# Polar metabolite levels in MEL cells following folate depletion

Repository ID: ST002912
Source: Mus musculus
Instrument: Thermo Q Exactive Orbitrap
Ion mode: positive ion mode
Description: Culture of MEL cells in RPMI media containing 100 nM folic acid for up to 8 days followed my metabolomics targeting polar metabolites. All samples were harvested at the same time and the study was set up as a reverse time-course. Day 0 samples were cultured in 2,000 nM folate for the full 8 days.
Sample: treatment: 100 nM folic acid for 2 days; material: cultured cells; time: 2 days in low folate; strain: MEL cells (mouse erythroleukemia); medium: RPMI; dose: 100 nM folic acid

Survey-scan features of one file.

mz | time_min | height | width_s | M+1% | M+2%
533.386 | 1.77 | 1.3e5 | 4 | - | -
374.062 | 1.79 | 4.9e5 | 9 | - | -
332.206 | 1.79 | 4.8e5 | 9 | - | -
372.066 | 1.79 | 4.5e5 | 10 | - | -
785.650 | 1.79 | 4.2e5 | 29 | - | -
526.314 | 1.79 | 4.0e5 | 14 | - | -
409.280 | 1.79 | 3.3e5 | 7 | - | -
528.272 | 1.79 | 2.6e5 | 11 | - | -
425.302 | 1.79 | 2.4e5 | 20 | - | -
905.592 | 1.79 | 2.2e5 | 7 | - | -
376.060 | 1.79 | 2.1e5 | 6 | - | -
350.326 | 1.79 | 2.1e5 | 11 | - | -
388.245 | 1.79 | 2.0e5 | 6 | - | -
505.411 | 1.79 | 1.8e5 | 10 | - | -
364.313 | 1.79 | 1.6e5 | 4 | - | -
432.250 | 1.79 | 1.5e5 | 10 | 22 | -
322.237 | 1.79 | 1.5e5 | 4 | - | -
358.233 | 1.79 | 1.5e5 | 4 | - | -
404.220 | 1.79 | 1.5e5 | 4 | - | -
460.399 | 1.79 | 1.4e5 | 9 | - | -
548.299 | 1.79 | 1.4e5 | 6 | - | -
384.310 | 1.79 | 1.4e5 | 4 | - | -
423.387 | 1.79 | 1.3e5 | 7 | - | -
330.227 | 1.79 | 1.3e5 | 3 | - | -
304.175 | 1.80 | 7.4e5 | 10 | 16 | -
380.336 | 1.80 | 6.3e5 | 14 | - | -
530.287 | 1.80 | 4.0e5 | 12 | - | -
585.270 | 1.82 | 7.9e5 | 11 | 44 | -
327.007 | 1.82 | 6.9e5 | 11 | - | -
343.188 | 1.82 | 4.2e5 | 9 | 8 | -
311.185 | 1.82 | 3.6e5 | 7 | - | -
547.358 | 1.82 | 3.1e5 | 16 | - | -
415.211 | 1.82 | 2.4e5 | 13 | - | -
359.203 | 1.82 | 2.4e5 | 4 | - | -
548.371 | 1.82 | 2.3e5 | 14 | - | -
606.448 | 1.82 | 2.3e5 | 7 | - | -
438.405 | 1.82 | 2.0e5 | 16 | - | -
354.336 | 1.82 | 1.6e5 | 6 | - | -
294.264 | 1.82 | 1.5e5 | 4 | - | -
508.303 | 1.82 | 1.5e5 | 11 | 25 | -
294.227 | 1.82 | 1.5e5 | 4 | - | -
450.415 | 1.82 | 1.5e5 | 14 | - | -
525.301 | 1.82 | 1.4e5 | 7 | - | -
279.179 | 1.82 | 1.4e5 | 6 | - | -
335.279 | 1.82 | 1.4e5 | 9 | - | -
384.295 | 1.82 | 1.3e5 | 4 | - | -
426.305 | 1.82 | 1.3e5 | 4 | - | -
293.195 | 1.82 | 1.2e5 | 3 | - | -
296.258 | 1.82 | 1.2e5 | 7 | - | -
324.216 | 1.82 | 2.8e5 | 13 | - | -
363.310 | 1.82 | 2.7e5 | 10 | - | -
392.254 | 1.82 | 2.5e5 | 11 | - | -
524.335 | 1.82 | 1.8e5 | 14 | - | -
344.219 | 1.84 | 7.3e5 | 10 | 17 | -
550.386 | 1.84 | 7.3e5 | 19 | - | -
329.005 | 1.84 | 6.9e5 | 9 | 4 | -
102.128 | 1.84 | 3.8e5 | 52 | - | -
555.292 | 1.84 | 3.1e5 | 16 | - | -
621.301 | 1.84 | 2.9e5 | 10 | - | -
464.313 | 1.84 | 2.8e5 | 14 | - | -
358.295 | 1.84 | 2.1e5 | 4 | - | -
506.288 | 1.84 | 2.0e5 | 6 | - | -
363.289 | 1.84 | 1.9e5 | 4 | - | -
490.375 | 1.84 | 1.8e5 | 14 | - | -
428.373 | 1.84 | 1.7e5 | 4 | - | -
424.363 | 1.84 | 1.6e5 | 10 | - | -
381.340 | 1.84 | 1.6e5 | 11 | - | -
402.225 | 1.84 | 1.5e5 | 9 | - | -
302.232 | 1.84 | 1.4e5 | 9 | - | -
531.291 | 1.84 | 1.4e5 | 10 | - | -
423.287 | 1.84 | 1.4e5 | 6 | - | -
374.254 | 1.84 | 1.3e5 | 4 | - | -
377.326 | 1.84 | 1.3e5 | 7 | - | -
512.397 | 1.84 | 1.2e5 | 4 | - | -
424.326 | 1.84 | 1.2e5 | 6 | - | -
290.142 | 1.84 | 2.7e5 | 8 | - | -
422.290 | 1.84 | 6.3e4 | 11 | - | -
543.327 | 1.84 | 6.0e4 | 14 | - | -
568.339 | 1.86 | 8.1e5 | 17 | 42 | -
356.243 | 1.86 | 7.1e5 | 7 | 18 | -
758.600 | 1.86 | 6.0e5 | 6 | - | -
81.504 | 1.86 | 4.7e5 | 32 | - | -
356.352 | 1.86 | 4.2e5 | 19 | - | -
378.357 | 1.86 | 2.6e5 | 16 | - | -
602.338 | 1.86 | 2.5e5 | 16 | - | -
506.360 | 1.86 | 2.5e5 | 16 | - | -
360.311 | 1.86 | 2.0e5 | 10 | - | -
163.075 | 1.86 | 2.0e5 | 7 | - | -
398.289 | 1.86 | 1.8e5 | 11 | - | -
296.206 | 1.86 | 1.7e5 | 9 | - | -
310.222 | 1.86 | 1.5e5 | 6 | - | -
359.164 | 1.86 | 1.4e5 | 10 | - | -
478.293 | 1.86 | 1.3e5 | 4 | - | -
300.253 | 1.86 | 1.2e5 | 7 | - | -
344.243 | 1.86 | 1.1e5 | 9 | - | -
391.230 | 1.86 | 1.1e5 | 9 | - | -
333.299 | 1.86 | 1.1e5 | 4 | - | -
361.236 | 1.86 | 1.1e5 | 4 | - | -
538.387 | 1.87 | 1.5e5 | 17 | - | -
536.407 | 1.87 | 6.9e4 | 17 | - | -
382.295 | 1.87 | 6.2e4 | 13 | - | -
570.355 | 1.89 | 8.2e5 | 16 | - | -
581.308 | 1.89 | 8.2e5 | 17 | 27 | -
546.355 | 1.89 | 7.7e5 | 15 | - | -
284.222 | 1.89 | 5.9e5 | 9 | - | -
498.282 | 1.89 | 5.8e5 | 11 | 24 | 6
84.619 | 1.89 | 5.4e5 | 36 | - | -
759.604 | 1.89 | 5.0e5 | 10 | - | -
542.324 | 1.89 | 3.1e5 | 14 | - | -
83.067 | 1.89 | 3.1e5 | 7 | - | -
460.269 | 1.89 | 2.9e5 | 16 | - | -
511.359 | 1.89 | 2.8e5 | 10 | - | -
536.371 | 1.89 | 2.8e5 | 13 | - | -
902.573 | 1.89 | 2.8e5 | 12 | - | -
736.577 | 1.89 | 2.8e5 | 7 | - | -
330.263 | 1.89 | 2.7e5 | 13 | - | -
256.181 | 1.89 | 2.4e5 | 9 | - | -
348.201 | 1.89 | 2.2e5 | 8 | - | -
358.200 | 1.89 | 2.2e5 | 17 | - | -
358.368 | 1.89 | 2.0e5 | 20 | - | -
509.343 | 1.89 | 1.9e5 | 13 | - | -
288.253 | 1.89 | 1.8e5 | 10 | - | -
480.272 | 1.89 | 1.8e5 | 10 | - | -
346.222 | 1.89 | 1.7e5 | 4 | - | -
280.175 | 1.89 | 1.6e5 | 13 | - | -
434.338 | 1.89 | 1.5e5 | 11 | - | -
548.334 | 1.89 | 1.5e5 | 11 | - | -
324.274 | 1.89 | 1.4e5 | 9 | - | -
532.304 | 1.89 | 1.3e5 | 7 | - | -
538.423 | 1.89 | 1.3e5 | 19 | - | -
442.316 | 1.89 | 1.2e5 | 4 | - | -
396.274 | 1.89 | 1.2e5 | 9 | - | -
424.305 | 1.89 | 1.2e5 | 10 | - | -
466.329 | 1.89 | 5.4e5 | 20 | - | -
302.196 | 1.89 | 1.3e5 | 7 | - | -
526.293 | 1.89 | 1.3e5 | 10 | - | -
379.248 | 1.89 | 6.2e4 | 10 | - | -
601.335 | 1.91 | 7.7e5 | 19 | - | -
438.297 | 1.91 | 6.6e5 | 14 | 20 | -
352.305 | 1.91 | 4.9e5 | 11 | - | -
330.336 | 1.91 | 4.5e5 | 23 | - | -
397.270 | 1.91 | 4.2e5 | 13 | - | -
496.377 | 1.91 | 3.4e5 | 18 | - | -
235.154 | 1.91 | 3.0e5 | 7 | - | -
608.387 | 1.91 | 2.8e5 | 14 | - | -
272.185 | 1.91 | 2.6e5 | 6 | - | -
329.279 | 1.91 | 2.3e5 | 10 | 17 | -
353.305 | 1.91 | 2.3e5 | 18 | - | -
440.313 | 1.91 | 2.3e5 | 17 | - | -
500.304 | 1.91 | 2.2e5 | 7 | - | -
272.222 | 1.91 | 2.2e5 | 7 | - | -
280.211 | 1.91 | 2.0e5 | 6 | - | -
464.283 | 1.91 | 1.9e5 | 13 | - | -
432.238 | 1.91 | 1.8e5 | 17 | - | -
307.247 | 1.91 | 1.8e5 | 10 | - | -
284.185 | 1.91 | 1.7e5 | 9 | - | -
255.159 | 1.91 | 1.7e5 | 9 | - | -
414.284 | 1.91 | 1.6e5 | 6 | - | -
278.232 | 1.91 | 1.6e5 | 4 | - | -
357.355 | 1.91 | 1.5e5 | 6 | - | -
309.227 | 1.91 | 1.5e5 | 6 | - | -
269.211 | 1.91 | 1.3e5 | 4 | - | -
452.313 | 1.91 | 1.3e5 | 13 | - | -
320.170 | 1.92 | 1.6e5 | 9 | - | -
316.211 | 1.92 | 1.5e5 | 13 | - | -
496.268 | 1.92 | 6.8e4 | 14 | - | -
357.235 | 1.92 | 6.2e4 | 7 | - | -
236.149 | 1.94 | 6.5e5 | 9 | - | -
219.122 | 1.94 | 6.4e5 | 7 | - | -
262.164 | 1.94 | 5.5e5 | 7 | - | -
192.138 | 1.94 | 4.1e5 | 9 | - | -
331.204 | 1.94 | 3.7e5 | 7 | - | -
454.329 | 1.94 | 2.4e5 | 14 | - | -
722.509 | 1.94 | 2.3e5 | 14 | - | -
372.238 | 1.94 | 2.2e5 | 18 | - | -
270.206 | 1.94 | 2.2e5 | 7 | - | -
448.363 | 1.94 | 2.0e5 | 7 | - | -
308.206 | 1.94 | 1.7e5 | 9 | - | -
262.147 | 1.94 | 1.7e5 | 3 | - | -
467.332 | 1.94 | 1.7e5 | 14 | - | -
372.274 | 1.94 | 1.5e5 | 10 | - | -
258.242 | 1.94 | 1.4e5 | 6 | - | -
304.248 | 1.94 | 1.4e5 | 4 | - | -
274.257 | 1.94 | 1.3e5 | 3 | - | -
471.307 | 1.94 | 1.3e5 | 12 | - | -
380.279 | 1.94 | 1.2e5 | 9 | - | -
263.149 | 1.94 | 1.2e5 | 4 | - | -
341.305 | 1.94 | 1.1e5 | 7 | - | -
426.321 | 1.94 | 1.1e5 | 4 | - | -
300.216 | 1.94 | 4.9e5 | 7 | - | -
332.279 | 1.94 | 1.8e5 | 14 | - | -
510.355 | 1.96 | 7.9e5 | 18 | - | -
113.060 | 1.96 | 7.1e5 | 7 | - | -
518.321 | 1.96 | 7.0e5 | 18 | 36 | -
234.133 | 1.96 | 6.1e5 | 9 | - | -
508.340 | 1.96 | 6.0e5 | 16 | - | -
264.180 | 1.96 | 5.5e5 | 7 | - | -
814.686 | 1.96 | 5.4e5 | 58 | - | -
316.320 | 1.96 | 4.2e5 | 22 | - | -
526.377 | 1.96 | 3.8e5 | 18 | - | -
225.196 | 1.96 | 3.6e5 | 14 | - | -
517.330 | 1.96 | 3.3e5 | 12 | - | -
365.300 | 1.96 | 3.2e5 | 14 | - | -
573.302 | 1.96 | 3.2e5 | 11 | - | -
376.305 | 1.96 | 2.9e5 | 10 | - | -
452.277 | 1.96 | 2.9e5 | 10 | - | -
207.159 | 1.96 | 2.7e5 | 6 | - | -
276.138 | 1.96 | 2.4e5 | 7 | - | -
502.291 | 1.96 | 2.3e5 | 13 | - | -
260.131 | 1.96 | 2.1e5 | 6 | - | -
400.305 | 1.96 | 1.9e5 | 16 | - | -
552.329 | 1.96 | 1.9e5 | 10 | - | -
266.196 | 1.96 | 1.8e5 | 4 | - | -
526.431 | 1.96 | 1.7e5 | 10 | - | -
331.248 | 1.96 | 1.6e5 | 7 | - | -
328.196 | 1.96 | 1.5e5 | 3 | - | -
362.326 | 1.96 | 1.5e5 | 4 | - | -
534.295 | 1.96 | 1.5e5 | 13 | - | -
348.274 | 1.96 | 1.5e5 | 9 | - | -
398.275 | 1.96 | 1.3e5 | 6 | - | -
444.331 | 1.96 | 1.3e5 | 4 | - | -
374.290 | 1.96 | 1.3e5 | 11 | - | -
451.281 | 1.96 | 1.2e5 | 11 | - | -
522.286 | 1.96 | 1.2e5 | 6 | - | -
286.201 | 1.96 | 1.1e5 | 7 | - | -
393.240 | 1.96 | 1.1e5 | 12 | - | -
416.300 | 1.96 | 6.9e4 | 13 | - | -
360.202 | 1.96 | 6.0e4 | 10 | - | -
220.133 | 1.98 | 6.3e5 | 9 | - | -
564.358 | 1.98 | 4.0e5 | 12 | - | -
296.243 | 1.98 | 3.1e5 | 7 | - | -
409.183 | 1.98 | 2.1e5 | 4 | - | -
318.191 | 1.98 | 1.8e5 | 7 | - | -
329.152 | 1.98 | 1.4e5 | 4 | - | -
328.321 | 1.98 | 1.3e5 | 13 | - | -
318.227 | 1.98 | 1.2e5 | 4 | - | -
470.314 | 1.98 | 1.2e5 | 12 | - | -
352.196 | 1.98 | 1.2e5 | 7 | - | -
326.216 | 1.98 | 1.0e5 | 4 | - | -
536.335 | 1.98 | 1.0e5 | 9 | - | -
466.293 | 1.99 | 2.9e5 | 13 | 11 | -
371.326 | 1.99 | 1.3e5 | 12 | - | -
476.306 | 2.01 | 8.1e5 | 9 | 22 | -
204.105 | 2.01 | 5.9e5 | 7 | - | -
332.183 | 2.01 | 4.7e5 | 5 | - | -
287.232 | 2.01 | 3.6e5 | 10 | - | -
284.170 | 2.01 | 2.6e5 | 6 | - | -
301.284 | 2.01 | 2.5e5 | 13 | - | -
298.186 | 2.01 | 2.4e5 | 9 | - | -
762.528 | 2.01 | 2.2e5 | 7 | - | -
432.387 | 2.01 | 1.8e5 | 4 | - | -
740.557 | 2.01 | 1.8e5 | 6 | - | -
538.350 | 2.01 | 1.7e5 | 12 | 18 | -
516.305 | 2.01 | 1.6e5 | 10 | - | -
324.165 | 2.01 | 1.6e5 | 7 | - | -
274.201 | 2.01 | 1.6e5 | 9 | - | -
274.257 | 2.01 | 1.6e5 | 3 | - | -
306.191 | 2.01 | 1.5e5 | 7 | - | -
346.259 | 2.01 | 1.4e5 | 4 | - | -
265.191 | 2.01 | 1.2e5 | 4 | - | -
507.364 | 2.01 | 1.1e5 | 14 | - | -
314.269 | 2.01 | 1.1e5 | 4 | - | -
496.308 | 2.01 | 1.1e5 | 10 | - | -
326.378 | 2.01 | 1.1e5 | 3 | - | -
469.311 | 2.01 | 6.7e5 | 15 | - | -
261.253 | 2.03 | 4.1e5 | 7 | - | -
237.169 | 2.03 | 3.9e5 | 7 | - | -
433.283 | 2.03 | 2.2e5 | 10 | - | -
504.342 | 2.03 | 2.2e5 | 22 | 19 | -
257.222 | 2.03 | 1.7e5 | 9 | - | -
270.191 | 2.03 | 1.7e5 | 6 | - | -
799.668 | 2.03 | 1.7e5 | 22 | - | -
168.138 | 2.03 | 1.7e5 | 23 | - | -
492.308 | 2.03 | 1.2e5 | 12 | - | -
258.206 | 2.03 | 1.2e5 | 4 | - | -
314.217 | 2.03 | 1.2e5 | 12 | - | -
358.222 | 2.03 | 9.3e4 | 4 | - | -
390.285 | 2.03 | 8.8e4 | 9 | - | -
268.175 | 2.04 | 1.8e5 | 7 | - | -
308.170 | 2.06 | 5.9e5 | 7 | - | -
450.321 | 2.06 | 5.2e5 | 10 | 32 | -
282.279 | 2.06 | 4.5e5 | 22 | - | -
240.144 | 2.06 | 3.5e5 | 6 | - | -
371.228 | 2.06 | 3.1e5 | 10 | - | -
286.274 | 2.06 | 2.9e5 | 21 | - | -
229.199 | 2.06 | 2.1e5 | 9 | - | -
467.348 | 2.06 | 2.0e5 | 9 | - | -
246.170 | 2.06 | 2.0e5 | 13 | - | -
317.279 | 2.06 | 1.6e5 | 12 | - | -
275.149 | 2.06 | 1.5e5 | 7 | - | -
217.191 | 2.06 | 1.5e5 | 6 | - | -
280.263 | 2.06 | 1.4e5 | 9 | - | -
282.227 | 2.06 | 1.3e5 | 6 | - | -
426.261 | 2.06 | 1.3e5 | 4 | - | -
433.314 | 2.06 | 1.1e5 | 10 | - | -
460.311 | 2.06 | 1.1e5 | 6 | - | -
395.399 | 2.06 | 1.0e5 | 4 | - | -
497.380 | 2.06 | 9.5e4 | 17 | - | -
344.299 | 2.06 | 1.3e5 | 12 | - | -
181.170 | 2.08 | 7.4e5 | 12 | - | -
242.175 | 2.08 | 4.7e5 | 12 | - | -
350.210 | 2.08 | 3.8e5 | 6 | - | -
237.196 | 2.08 | 3.5e5 | 56 | - | -
294.154 | 2.08 | 2.8e5 | 6 | - | -
240.123 | 2.08 | 2.7e5 | 10 | - | -
280.139 | 2.08 | 2.6e5 | 6 | - | -
305.152 | 2.08 | 2.3e5 | 6 | - | -
414.299 | 2.08 | 2.2e5 | 12 | - | -
689.557 | 2.08 | 1.9e5 | 19 | - | -
156.150 | 2.08 | 1.9e5 | 10 | - | -
243.206 | 2.08 | 1.7e5 | 10 | - | -
274.274 | 2.08 | 1.6e5 | 16 | - | -
269.222 | 2.08 | 1.3e5 | 10 | - | -
96.081 | 2.08 | 1.3e5 | 7 | - | -
296.170 | 2.08 | 1.1e5 | 4 | - | -
263.112 | 2.08 | 1.0e5 | 6 | - | -
281.174 | 2.08 | 8.3e4 | 4 | - | -
432.310 | 2.08 | 3.8e5 | 12 | - | -
353.047 | 2.08 | 9.6e4 | 6 | - | -
258.133 | 2.10 | 8.2e5 | 8 | 15 | -
512.334 | 2.10 | 7.5e5 | 12 | 22 | -
238.201 | 2.10 | 6.9e5 | 7 | - | -
298.274 | 2.10 | 6.7e5 | 16 | - | -
343.295 | 2.10 | 5.7e5 | 12 | - | -
440.277 | 2.10 | 5.4e5 | 12 | 20 | -
285.180 | 2.10 | 4.5e5 | 12 | 23 | -
495.379 | 2.10 | 3.1e5 | 10 | - | -
428.275 | 2.10 | 2.7e5 | 112 | - | -
279.170 | 2.10 | 2.1e5 | 7 | - | -
254.160 | 2.10 | 2.0e5 | 6 | - | -
282.191 | 2.10 | 2.0e5 | 6 | - | -
510.319 | 2.10 | 1.9e5 | 14 | - | -
91.743 | 2.10 | 1.7e5 | 13 | - | -
810.526 | 2.10 | 1.7e5 | 10 | - | -
717.525 | 2.10 | 1.7e5 | 6 | - | -
258.116 | 2.10 | 1.6e5 | 14 | - | -
294.191 | 2.10 | 1.6e5 | 6 | - | -
350.181 | 2.10 | 1.4e5 | 9 | - | -
693.525 | 2.10 | 1.4e5 | 16 | - | -
283.282 | 2.10 | 1.2e5 | 7 | - | -
416.285 | 2.10 | 1.2e5 | 6 | - | -
314.180 | 2.10 | 1.2e5 | 9 | - | -
317.288 | 2.10 | 1.1e5 | 14 | - | -
322.185 | 2.10 | 1.0e5 | 4 | - | -
438.261 | 2.10 | 9.8e4 | 6 | - | -
372.259 | 2.11 | 2.5e5 | 7 | - | -
758.602 | 2.13 | 4.3e5 | 16 | - | -
266.222 | 2.13 | 3.7e5 | 9 | - | -
190.090 | 2.13 | 3.5e5 | 7 | - | -
526.258 | 2.13 | 2.9e5 | 7 | - | -
327.201 | 2.13 | 2.2e5 | 6 | - | -
791.540 | 2.13 | 1.8e5 | 20 | - | -
860.612 | 2.13 | 1.5e5 | 9 | - | -
378.212 | 2.13 | 1.2e5 | 4 | - | -
310.186 | 2.13 | 1.0e5 | 12 | - | -
245.186 | 2.15 | 6.6e5 | 9 | - | -
273.253 | 2.15 | 6.2e5 | 254 | - | -
212.164 | 2.15 | 6.2e5 | 9 | - | -
230.175 | 2.15 | 5.0e5 | 7 | - | -
302.305 | 2.15 | 3.0e5 | 35 | - | -
152.128 | 2.15 | 2.5e5 | 6 | - | -
156.138 | 2.15 | 2.4e5 | 12 | - | -
260.131 | 2.15 | 2.3e5 | 6 | - | -
254.247 | 2.15 | 2.2e5 | 16 | - | -
252.144 | 2.15 | 2.2e5 | 7 | - | -
299.277 | 2.15 | 1.8e5 | 10 | - | -
321.147 | 2.15 | 1.8e5 | 7 | - | -
736.576 | 2.15 | 1.7e5 | 25 | - | -
740.556 | 2.15 | 1.6e5 | 16 | - | -
265.097 | 2.15 | 1.5e5 | 9 | - | -
437.242 | 2.15 | 1.5e5 | 6 | - | -
253.164 | 2.15 | 1.5e5 | 4 | - | -
270.191 | 2.15 | 1.4e5 | 7 | - | -
302.268 | 2.15 | 1.3e5 | 12 | - | -
412.245 | 2.15 | 1.1e5 | 7 | - | -
342.212 | 2.15 | 9.8e4 | 9 | - | -
282.217 | 2.15 | 9.1e4 | 3 | - | -
534.314 | 2.15 | 8.4e4 | 7 | - | -
320.243 | 2.15 | 8.4e4 | 6 | - | -
275.232 | 2.16 | 6.6e5 | 6 | 18 | -
316.284 | 2.16 | 5.7e5 | 17 | - | -
358.233 | 2.16 | 1.3e5 | 19 | - | -
309.253 | 2.16 | 1.2e5 | 16 | - | -
484.303 | 2.16 | 7.1e4 | 9 | - | -
219.113 | 2.18 | 7.1e5 | 10 | - | -
233.138 | 2.18 | 6.2e5 | 6 | - | -
360.362 | 2.18 | 5.3e5 | 48 | 25 | -
142.123 | 2.18 | 4.6e5 | 12 | - | -
172.133 | 2.18 | 4.3e5 | 264 | - | -
270.154 | 2.18 | 4.2e5 | 4 | - | -
298.186 | 2.18 | 3.5e5 | 5 | - | -
378.239 | 2.18 | 2.2e5 | 6 | - | -
528.274 | 2.18 | 2.1e5 | 9 | 44 | -
174.149 | 2.18 | 1.8e5 | 6 | - | -
344.207 | 2.18 | 1.8e5 | 10 | - | -
371.181 | 2.18 | 1.7e5 | 6 | - | -
153.139 | 2.18 | 1.7e5 | 7 | - | -
313.175 | 2.18 | 1.6e5 | 12 | - | -
490.285 | 2.18 | 1.6e5 | 6 | - | -
116.053 | 2.18 | 1.4e5 | 13 | - | -
